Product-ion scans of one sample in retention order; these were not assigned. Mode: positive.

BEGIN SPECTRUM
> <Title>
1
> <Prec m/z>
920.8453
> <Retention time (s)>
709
369.3481: 249; 551.5050: 63; 577.5211: 87
619.6012: 155; 621.6188: 387; 623.5746: 865
647.5741: 281; 647.6326: 999; 903.8628: 108
920.8499: 943
END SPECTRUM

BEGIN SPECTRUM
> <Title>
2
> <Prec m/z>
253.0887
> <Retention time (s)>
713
59.0626: 397; 88.9373: 32; 114.9519: 31
116.9679: 740; 134.9783: 61; 152.9888: 30
195.0355: 999; 253.0888: 129
END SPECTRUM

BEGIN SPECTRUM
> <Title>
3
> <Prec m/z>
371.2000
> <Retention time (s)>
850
59.0623: 243; 116.9675: 467; 134.9787: 54
184.8561: 53; 195.0351: 999; 268.9492: 114
310.9971: 194; 329.0080: 322; 353.0443: 72
371.1966: 140
END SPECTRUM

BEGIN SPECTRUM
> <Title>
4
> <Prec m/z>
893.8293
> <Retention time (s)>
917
59.0628: 76; 323.0985: 17; 576.3778: 43
699.4966: 35; 816.6772: 15; 828.6567: 148
846.6763: 107; 858.7102: 241; 876.7156: 101
893.8226: 999
END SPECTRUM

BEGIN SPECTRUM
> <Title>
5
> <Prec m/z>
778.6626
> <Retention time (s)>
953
221.0480: 127; 237.0416: 95; 473.3279: 157
491.3378: 174; 725.6094: 59; 731.5847: 52
743.6196: 999; 760.6475: 42; 761.6299: 205
778.6575: 718
END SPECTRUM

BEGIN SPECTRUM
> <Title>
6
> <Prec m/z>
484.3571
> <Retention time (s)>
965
175.0150: 180; 231.0773: 223; 335.9533: 23
355.2020: 378; 411.2639: 999; 423.9529: 23
423.9995: 22; 449.1321: 18; 467.3324: 50
484.3530: 149
END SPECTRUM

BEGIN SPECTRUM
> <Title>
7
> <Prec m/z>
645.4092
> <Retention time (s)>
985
59.0630: 59; 217.0163: 45; 253.0860: 31
348.8753: 27; 450.9813: 118; 559.0152: 30
585.1730: 35; 601.0859: 35; 626.9969: 121
645.4099: 999
END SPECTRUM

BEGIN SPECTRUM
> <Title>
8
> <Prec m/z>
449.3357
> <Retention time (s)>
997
59.0624: 975; 195.0363: 397; 196.0398: 158
197.0403: 155; 238.9985: 178; 255.0975: 160
278.9918: 160; 318.9849: 264; 361.0297: 182
449.3361: 999
END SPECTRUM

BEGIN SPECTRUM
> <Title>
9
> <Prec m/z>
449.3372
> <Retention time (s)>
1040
59.0627: 841; 195.0351: 296; 196.0379: 110
197.0397: 158; 239.0006: 193; 255.0932: 125
284.9717: 135; 318.9826: 149; 388.9848: 145
449.3396: 999
END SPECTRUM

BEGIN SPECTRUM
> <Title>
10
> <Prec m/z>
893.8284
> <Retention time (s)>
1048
59.0625: 75; 323.0984: 17; 576.3775: 42
699.4866: 48; 816.6725: 15; 828.6619: 144
846.6758: 127; 858.7078: 219; 876.7258: 87
893.8234: 999
END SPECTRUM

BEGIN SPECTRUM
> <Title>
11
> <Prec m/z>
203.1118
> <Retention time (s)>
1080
82.9985: 607; 101.0085: 999; 119.0188: 156
143.0187: 212; 143.0553: 514; 161.0287: 60
161.0656: 207; 161.0950: 64; 161.9671: 79
203.1120: 191
END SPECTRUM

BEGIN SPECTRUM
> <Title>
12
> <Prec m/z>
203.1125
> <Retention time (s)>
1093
82.9983: 692; 101.0087: 999; 119.0194: 199
143.0187: 226; 143.0550: 539; 161.0297: 81
161.0647: 235; 161.9686: 89; 173.1055: 59
203.1125: 178
END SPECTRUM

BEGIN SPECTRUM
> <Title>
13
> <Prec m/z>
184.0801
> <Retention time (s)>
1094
82.9987: 868; 101.0097: 999; 119.0172: 198
124.0243: 501; 125.1070: 135; 142.0296: 72
142.0365: 144; 143.0193: 108; 143.0557: 307
161.0627: 67
END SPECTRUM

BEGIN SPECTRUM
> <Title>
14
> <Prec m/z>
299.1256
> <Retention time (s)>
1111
96.9509: 128; 98.9758: 171; 130.9377: 822
136.9300: 272; 158.9956: 198; 187.0002: 999
217.0171: 336; 238.9999: 468; 243.0624: 338
299.1215: 602
END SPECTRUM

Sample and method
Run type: pooled QC
Method: positive ion mode
Data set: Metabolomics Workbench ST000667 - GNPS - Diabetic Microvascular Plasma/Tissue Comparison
